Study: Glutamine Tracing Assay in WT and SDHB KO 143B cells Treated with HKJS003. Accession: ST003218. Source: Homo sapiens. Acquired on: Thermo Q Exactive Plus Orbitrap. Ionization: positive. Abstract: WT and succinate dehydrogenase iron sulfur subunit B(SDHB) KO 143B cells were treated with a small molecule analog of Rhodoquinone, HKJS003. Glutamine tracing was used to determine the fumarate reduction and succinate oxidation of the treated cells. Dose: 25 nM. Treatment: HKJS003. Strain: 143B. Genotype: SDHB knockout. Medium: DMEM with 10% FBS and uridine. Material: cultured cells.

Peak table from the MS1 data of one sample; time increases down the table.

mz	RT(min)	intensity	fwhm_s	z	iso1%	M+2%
118.082	1.27	5.2e4	34	-	-	-
405.200	1.27	2.8e4	86	-	-	-
149.060	1.27	2.6e4	100	-	-	-
130.154	1.29	1.2e5	23	-	-	-
105.045	1.29	7.4e4	6	-	-	-
167.118	1.29	2.6e4	45	-	-	-
160.076	1.29	2.6e4	63	-	-	-
130.155	1.32	1.1e5	18	-	-	-
147.055	1.32	3.0e4	73	-	-	-
130.172	1.34	3.0e4	53	-	-	-
207.070	1.34	2.6e4	23	-	-	-
200.201	1.34	2.4e4	41	-	-	-
174.113	1.37	2.7e4	64	-	-	-
170.129	1.42	2.8e4	61	-	-	-
169.097	1.42	2.4e4	28	-	-	-
143.118	1.42	2.4e4	79	-	-	-
114.092	1.44	2.1e5	20	-	-	-
105.045	1.44	8.5e4	9	-	-	-
91.055	1.44	8.3e4	15	-	-	-
118.082	1.44	5.4e4	37	-	-	-
213.149	1.44	3.3e4	48	-	-	-
369.384	1.44	2.7e4	42	-	-	-
152.082	1.44	2.6e4	25	-	-	-
476.324	1.44	2.6e4	23	-	-	-
96.064	1.44	2.5e4	6	-	-	-
600.468	1.44	2.4e4	31	-	-	-
167.082	1.44	2.4e4	18	-	-	-
89.073	1.46	2.4e4	38	-	-	-
130.162	1.49	2.2e5	7	-	-	-
118.089	1.49	1.0e5	12	-	-	-
180.102	1.49	2.8e4	28	-	-	-
393.298	1.49	2.4e4	25	-	-	-
74.099	1.51	4.3e4	50	-	-	-
339.264	1.51	2.4e4	29	-	-	-
148.994	1.54	4.9e4	67	-	-	-
251.201	1.54	2.9e4	25	-	-	-
198.185	1.54	2.3e4	51	-	-	-
105.045	1.56	8.8e4	10	-	-	-
199.133	1.56	2.5e4	16	-	-	-
429.279	1.59	2.6e4	64	-	-	-
314.269	1.59	2.4e4	66	-	-	-
659.514	1.61	2.7e4	35	-	-	-
209.165	1.61	2.5e4	15	-	-	-
148.097	1.64	4.6e4	56	-	-	-
222.149	1.64	3.0e4	102	-	-	-
537.396	1.64	2.9e4	37	-	-	-
158.165	1.64	2.7e4	15	-	-	-
259.191	1.64	2.6e4	22	-	-	-
114.067	1.66	5.0e5	38	-	-	-
237.196	1.66	2.4e5	60	1	17	-
206.154	1.66	1.3e5	56	1	19	-
91.055	1.66	8.4e4	19	-	-	-
107.967	1.66	8.1e4	94	-	-	-
394.210	1.66	2.4e4	26	-	-	-
207.070	1.66	2.4e4	13	-	-	-
105.063	1.68	3.4e4	98	-	-	-
222.112	1.68	3.2e4	42	-	-	-
208.133	1.68	3.0e4	48	-	-	-
96.064	1.68	2.4e4	16	-	-	-
204.088	1.68	2.3e4	48	-	-	-
319.055	1.71	2.7e4	59	-	-	-
257.150	1.71	2.4e4	12	-	-	-
314.325	1.71	2.4e4	51	-	-	-
118.082	1.73	3.8e4	23	-	-	-
78.956	1.73	3.0e4	97	-	-	-
188.129	1.73	2.6e4	32	-	-	-
105.070	1.73	2.4e4	10	-	-	-
133.086	1.78	2.4e4	18	-	-	-
380.223	1.78	2.4e4	7	-	-	-
158.986	1.81	2.9e4	23	-	-	-
87.056	1.81	2.6e4	18	-	-	-
186.149	1.85	2.5e4	42	-	-	-
385.274	1.88	4.3e5	9	1	34	-
838.560	1.88	4.2e5	9	1	54	-
792.576	1.88	3.0e5	6	1	46	-
311.258	1.88	1.8e5	9	-	-	-
794.590	1.88	1.6e5	4	-	-	-
866.590	1.88	1.5e5	6	-	-	-
337.274	1.88	1.1e5	6	-	-	-
884.544	1.88	1.0e5	7	-	-	-
767.567	1.88	7.3e4	6	-	-	-
821.533	1.88	6.4e4	6	1	63	-
816.575	1.88	5.8e4	6	-	-	-
361.274	1.88	4.9e4	7	-	-	-
182.191	1.88	3.8e4	32	-	-	-
178.115	1.88	2.6e4	20	-	-	-
520.356	1.90	5.2e5	7	1	36	-
313.274	1.90	3.4e5	9	1	19	-
790.564	1.90	2.9e5	7	1	56	-
577.520	1.90	2.5e5	7	1	32	21
492.324	1.90	2.0e5	7	1	27	-
836.545	1.90	1.6e5	9	1	65	-
812.545	1.90	1.6e5	10	1	48	-
775.548	1.90	1.1e5	9	-	-	-
475.298	1.90	1.1e5	7	-	-	-
885.548	1.90	1.0e5	9	1	58	-
488.356	1.90	1.0e5	7	-	-	-
887.563	1.90	1.0e5	9	1	49	-
814.559	1.90	9.7e4	12	-	-	-
810.528	1.90	7.7e4	7	-	-	-
341.305	1.90	6.9e4	6	-	-	-
489.358	1.90	6.8e4	6	-	-	-
285.243	1.90	6.8e4	7	-	-	-
488.326	1.90	6.7e4	7	-	-	-
537.525	1.90	5.9e4	4	-	-	-
363.290	1.90	5.8e4	6	-	-	-
130.155	1.90	4.8e4	6	-	-	-
708.512	1.93	5.4e5	9	1	45	14
904.591	1.93	4.0e5	9	1	55	-
627.535	1.93	3.5e5	9	1	47	-
762.530	1.93	2.9e5	7	1	42	58
788.545	1.93	2.9e5	9	1	44	-
902.576	1.93	2.4e5	9	1	57	-
625.520	1.93	2.4e5	9	-	-	-
603.536	1.93	2.2e5	9	1	49	-
605.551	1.93	1.3e5	4	-	-	-
364.342	1.93	1.3e5	10	-	-	-
84.507	1.93	1.3e5	23	-	-	-
575.504	1.93	1.1e5	6	-	-	-
629.549	1.93	1.0e5	6	-	-	-
420.293	1.93	9.3e4	7	-	-	-
774.543	1.93	9.1e4	7	-	-	-
599.504	1.93	8.2e4	6	-	-	-
416.268	1.93	6.2e4	6	-	-	-
365.207	1.93	5.6e4	17	-	-	-
532.352	1.93	5.4e4	10	-	-	-
768.553	1.95	4.5e5	13	1	46	-
750.543	1.95	4.1e5	10	1	51	-
752.559	1.95	2.8e5	12	1	45	-
716.523	1.95	2.5e5	13	1	44	-
880.589	1.95	1.7e5	9	1	60	-
776.555	1.95	1.7e5	7	1	36	-
87.510	1.95	1.5e5	17	-	-	-
742.538	1.95	1.5e5	13	-	-	-
538.520	1.95	1.2e5	12	-	-	-
380.337	1.95	1.2e5	20	-	-	-
778.575	1.95	1.1e5	9	-	-	-
460.294	1.95	1.1e5	9	-	-	-
121.029	1.95	1.1e5	7	-	-	-
882.601	1.95	1.0e5	10	-	-	-
452.395	1.95	8.3e4	16	-	-	-
884.613	1.95	4.6e4	6	-	-	-
515.413	1.95	4.4e4	17	-	-	-
748.527	1.98	4.7e5	7	1	49	-
190.050	1.98	3.8e5	12	-	-	-
279.159	1.98	3.8e5	12	1	19	-
854.569	1.98	3.0e5	13	1	52	-
792.554	1.98	2.2e5	10	1	46	-
87.176	1.98	1.8e5	6	-	-	-
740.523	1.98	1.8e5	12	1	51	-
81.506	1.98	1.7e5	4	-	-	-
82.956	1.98	1.7e5	7	-	-	-
722.511	1.98	1.7e5	7	1	43	-
794.568	1.98	1.6e5	14	1	44	-
84.396	1.98	1.5e5	6	-	-	-
760.513	1.98	1.3e5	19	1	56	-
330.246	1.98	1.3e5	7	-	-	-
167.034	1.98	1.2e5	9	-	-	-
352.231	1.98	1.0e5	10	-	-	-
113.133	1.98	9.7e4	10	-	-	-
878.572	1.98	8.9e4	10	1	74	-
504.321	1.98	8.4e4	7	-	-	-
738.507	1.98	7.1e4	6	-	-	-
130.154	1.98	7.0e4	22	-	-	-
429.373	1.98	6.9e4	9	-	-	-
520.509	1.98	6.8e4	6	-	-	-
828.554	1.98	6.8e4	10	-	-	-
71.086	1.98	6.5e4	7	-	-	-
554.176	1.98	6.2e4	6	-	-	-
842.587	1.98	4.5e4	13	-	-	-
830.569	2.00	4.4e5	11	1	48	-
856.584	2.00	3.4e5	11	1	47	-
858.599	2.00	1.8e5	11	1	65	-
796.583	2.00	1.5e5	13	-	-	-
89.842	2.00	1.4e5	7	-	-	-
862.632	2.00	1.4e5	16	1	71	-
79.841	2.00	1.4e5	6	-	-	-
780.589	2.00	8.4e4	23	1	63	-
618.349	2.00	7.8e4	7	-	-	-
232.191	2.00	4.7e4	35	-	-	-
820.621	2.02	4.6e5	17	1	50	-
818.606	2.02	3.9e5	13	1	47	-
754.538	2.02	3.2e5	14	1	43	-
778.538	2.02	1.7e5	11	1	53	-
860.616	2.02	1.7e5	16	1	56	-
408.368	2.02	1.5e5	16	-	-	-
823.640	2.02	1.5e5	20	-	-	-
797.588	2.02	1.2e5	17	-	-	-
800.578	2.02	1.1e5	10	-	-	-
505.411	2.02	1.0e5	10	-	-	-
226.180	2.02	1.0e5	10	-	-	-
85.399	2.02	8.9e4	17	-	-	-
92.509	2.02	8.1e4	11	-	-	-
610.185	2.02	8.0e4	19	-	-	-
87.623	2.02	7.7e4	20	-	-	-
89.618	2.02	7.5e4	10	-	-	-
822.599	2.02	7.5e4	7	-	-	-
690.508	2.02	7.5e4	19	-	-	-
702.508	2.02	5.3e4	11	-	-	-
85.510	2.02	4.4e4	9	-	-	-
742.574	2.05	4.8e5	16	1	43	-
87.511	2.05	4.1e5	17	-	-	-
804.554	2.05	3.6e5	11	1	48	-
800.616	2.05	3.2e5	22	1	48	17
81.506	2.05	3.1e5	13	-	-	-
738.575	2.05	2.6e5	19	-	-	-
770.568	2.05	2.6e5	13	1	36	-
84.397	2.05	2.5e5	13	-	-	-
399.251	2.05	1.9e5	11	-	-	-
816.640	2.05	1.7e5	29	1	49	-
84.284	2.05	1.4e5	14	-	-	-
369.352	2.05	1.4e5	35	-	-	-
86.952	2.05	1.3e5	14	-	-	-
468.390	2.05	1.3e5	22	-	-	-
449.349	2.05	1.2e5	10	-	-	-
728.523	2.05	1.2e5	11	1	48	-
82.732	2.05	1.2e5	11	-	-	-
512.416	2.05	1.1e5	19	-	-	-
692.523	2.05	1.0e5	19	1	62	-
702.541	2.05	1.0e5	12	-	-	-
90.066	2.05	8.7e4	17	-	-	-
89.954	2.05	7.9e4	13	-	-	-
81.171	2.05	7.9e4	10	-	-	-
740.557	2.05	7.8e4	23	-	-	-
82.952	2.05	7.7e4	19	-	-	-
824.579	2.05	7.1e4	9	-	-	-
820.585	2.05	7.0e4	9	-	-	-
244.191	2.05	7.0e4	11	-	-	-
82.843	2.05	6.6e4	16	-	-	-
754.572	2.05	6.5e4	11	-	-	-
87.063	2.05	6.4e4	7	-	-	-
407.280	2.05	6.1e4	7	-	-	-
90.178	2.05	5.4e4	6	-	-	-
196.649	2.05	5.3e4	13	-	-	-
84.843	2.05	5.2e4	9	-	-	-
418.244	2.07	4.9e5	9	1	28	-
690.542	2.07	4.2e5	14	1	37	-
421.317	2.07	4.1e5	9	1	17	-
84.732	2.07	1.8e5	22	-	-	-
798.597	2.07	1.8e5	17	1	42	-
81.393	2.07	1.7e5	14	-	-	-
424.363	2.07	1.5e5	16	-	-	-
125.000	2.07	1.4e5	17	-	-	-
664.528	2.07	1.3e5	14	-	-	-
304.176	2.07	1.0e5	10	-	-	-
336.311	2.07	1.0e5	22	-	-	-
78.504	2.07	9.4e4	14	-	-	-
113.060	2.07	9.1e4	19	-	-	-
79.953	2.07	8.9e4	17	-	-	-
446.275	2.07	8.8e4	10	-	-	-
78.280	2.07	7.8e4	13	-	-	-
791.577	2.07	7.7e4	7	-	-	-
800.651	2.07	7.3e4	27	-	-	-
826.593	2.07	7.1e4	10	-	-	-
712.559	2.07	6.5e4	13	-	-	-
436.400	2.07	6.5e4	17	-	-	-
496.421	2.07	6.1e4	17	-	-	-
88.289	2.07	6.0e4	11	-	-	-
171.145	2.07	4.6e4	9	-	-	-
84.621	2.10	4.9e5	22	1	11	-
246.152	2.10	3.5e5	10	-	-	-
822.636	2.10	3.1e5	22	-	-	-
82.956	2.10	3.0e5	20	-	-	-
354.091	2.10	2.5e5	11	-	-	-
720.552	2.10	2.4e5	17	1	56	-
79.841	2.10	2.3e5	14	-	-	-
171.138	2.10	2.2e5	10	-	-	-
87.398	2.10	2.0e5	22	-	-	-
776.581	2.10	1.5e5	9	1	59	-
391.342	2.10	1.5e5	10	-	-	-
277.201	2.10	1.3e5	16	-	-	-
308.280	2.10	1.1e5	9	-	-	-
291.253	2.10	1.1e5	10	-	-	-
404.207	2.10	9.4e4	10	-	-	-
688.525	2.10	8.8e4	11	-	-	-
662.512	2.10	8.3e4	12	-	-	-
319.284	2.10	7.8e4	20	-	-	-
682.521	2.10	6.5e4	6	-	-	-
209.154	2.10	6.4e4	22	-	-	-
415.211	2.10	6.3e4	7	-	-	-
260.168	2.10	5.9e4	9	-	-	-
85.842	2.10	5.9e4	11	-	-	-
728.558	2.10	5.0e4	23	-	-	-
123.117	2.10	4.6e4	10	-	-	-
848.652	2.10	4.3e4	10	-	-	-
387.180	2.12	2.0e5	9	-	-	-
710.551	2.12	2.0e5	16	1	42	-
159.065	2.12	1.9e5	7	-	-	-
78.174	2.12	1.3e5	9	-	-	-
83.067	2.12	1.3e5	20	-	-	-
432.238	2.12	1.1e5	10	-	-	-
824.650	2.12	1.0e5	27	-	-	-
316.321	2.12	9.7e4	12	-	-	-
739.579	2.12	9.6e4	17	1	74	-
864.645	2.12	8.2e4	11	-	-	-
756.589	2.12	8.1e4	16	-	-	-
85.846	2.12	7.8e4	23	-	-	-
331.227	2.12	7.6e4	9	-	-	-
294.228	2.12	7.1e4	6	-	-	-
190.144	2.12	6.1e4	13	-	-	-
367.132	2.14	3.3e5	9	-	-	-
345.275	2.14	1.8e5	9	-	-	-
243.183	2.14	1.7e5	10	-	-	-
91.055	2.14	1.4e5	26	-	-	-
799.638	2.14	1.2e5	24	-	-	-
98.985	2.14	1.0e5	29	-	-	-
343.227	2.14	8.0e4	10	-	-	-
232.137	2.14	7.8e4	6	-	-	-
675.544	2.17	5.3e5	14	1	40	15
550.351	2.17	2.2e5	10	-	-	-
78.175	2.17	1.9e5	14	-	-	-
526.314	2.17	1.6e5	10	-	-	-
228.196	2.17	1.6e5	20	-	-	-
183.078	2.17	1.4e5	13	-	-	-
729.591	2.17	1.2e5	17	-	-	-
792.624	2.17	1.1e5	24	1	50	-
776.608	2.17	1.0e5	20	-	-	-
606.449	2.17	9.7e4	6	-	-	-
95.086	2.17	8.1e4	29	-	-	-
140.011	2.17	8.0e4	24	-	-	-
361.237	2.17	7.8e4	9	-	-	-
373.237	2.17	7.6e4	12	-	-	-
87.624	2.17	7.5e4	26	-	-	-
109.102	2.17	7.4e4	33	-	-	-
78.286	2.17	7.1e4	9	-	-	-
785.651	2.17	5.7e4	22	-	-	-
689.560	2.19	2.5e5	17	-	-	-
524.299	2.19	1.8e5	12	-	-	-
218.121	2.19	1.5e5	6	-	-	-
634.481	2.19	1.1e5	14	-	-	-
172.170	2.19	8.4e4	16	-	-	-
536.408	2.19	8.0e4	12	-	-	-
601.335	2.19	7.7e4	10	-	-	-
636.496	2.19	7.1e4	14	-	-	-
272.131	2.22	4.5e5	9	-	-	-
480.309	2.22	2.5e5	10	1	22	-
426.358	2.22	1.7e5	12	-	-	-
269.165	2.22	1.7e5	12	-	-	-
123.081	2.22	1.5e5	20	-	-	-
221.154	2.22	1.5e5	12	-	-	-
428.374	2.22	1.1e5	10	-	-	-
599.320	2.22	9.0e4	7	-	-	-
536.372	2.22	8.7e4	13	-	-	-
825.654	2.22	7.1e4	26	-	-	-
583.324	2.22	7.0e4	9	-	-	-
482.325	2.24	2.5e5	14	1	24	-
550.387	2.24	2.4e5	10	1	34	-
466.330	2.24	2.0e5	13	-	-	-
438.298	2.24	2.0e5	10	-	-	-
251.185	2.24	1.5e5	7	-	-	-
399.358	2.24	1.3e5	10	-	-	-
494.361	2.24	1.3e5	14	-	-	-
142.032	2.24	1.1e5	6	-	-	-
105.045	2.24	9.1e4	87	-	-	-
570.356	2.24	8.5e4	9	-	-	-
502.293	2.24	7.7e4	10	-	-	-
464.387	2.24	6.2e4	6	-	-	-
86.070	2.24	4.6e4	12	-	-	-
232.191	2.24	3.9e4	44	-	-	-
480.345	2.26	5.0e5	10	1	30	-
436.355	2.26	3.9e5	9	1	21	-
400.342	2.26	3.0e5	10	-	-	-
544.340	2.26	2.8e5	10	1	26	-
307.111	2.26	2.8e5	7	-	-	-
189.069	2.26	2.2e5	6	-	-	-
288.290	2.26	2.1e5	19	-	-	-
546.356	2.26	2.1e5	10	-	-	-
204.105	2.26	1.9e5	6	-	-	-
510.357	2.26	1.8e5	12	1	37	-
506.361	2.26	1.7e5	12	-	-	-
373.062	2.26	1.6e5	7	-	-	-
317.189	2.26	1.5e5	7	-	-	-
568.340	2.26	1.2e5	10	-	-	-
161.042	2.26	1.1e5	7	-	-	-
761.618	2.26	1.1e5	16	-	-	-
811.666	2.26	1.1e5	30	1	60	-
251.164	2.26	9.6e4	14	-	-	-
432.323	2.26	9.0e4	7	-	-	-
194.085	2.26	8.6e4	64	-	-	-
97.065	2.26	8.0e4	20	-	-	-
731.606	2.26	7.7e4	17	-	-	-
212.118	2.26	7.4e4	97	-	-	-
552.403	2.26	7.0e4	6	-	-	-
121.101	2.26	5.8e4	22	-	-	-
377.326	2.26	4.3e4	119	-	-	-
520.340	2.29	3.0e5	9	-	-	-
508.342	2.29	1.3e5	10	-	-	-
400.244	2.29	8.5e4	49	-	-	-
422.339	2.29	7.4e4	7	-	-	-
438.170	2.29	5.1e4	7	-	-	-
408.324	2.31	2.4e5	12	1	19	-
500.353	2.31	1.5e5	10	-	-	-
518.322	2.31	9.6e4	10	-	-	-
454.293	2.31	9.4e4	9	-	-	-
467.333	2.31	6.3e4	10	-	-	-
608.386	2.31	6.3e4	7	-	-	-
452.314	2.31	5.8e4	7	-	-	-
290.269	2.31	4.6e4	6	-	-	-
371.327	2.33	3.5e5	10	1	21	-
813.684	2.33	3.4e5	23	1	57	-
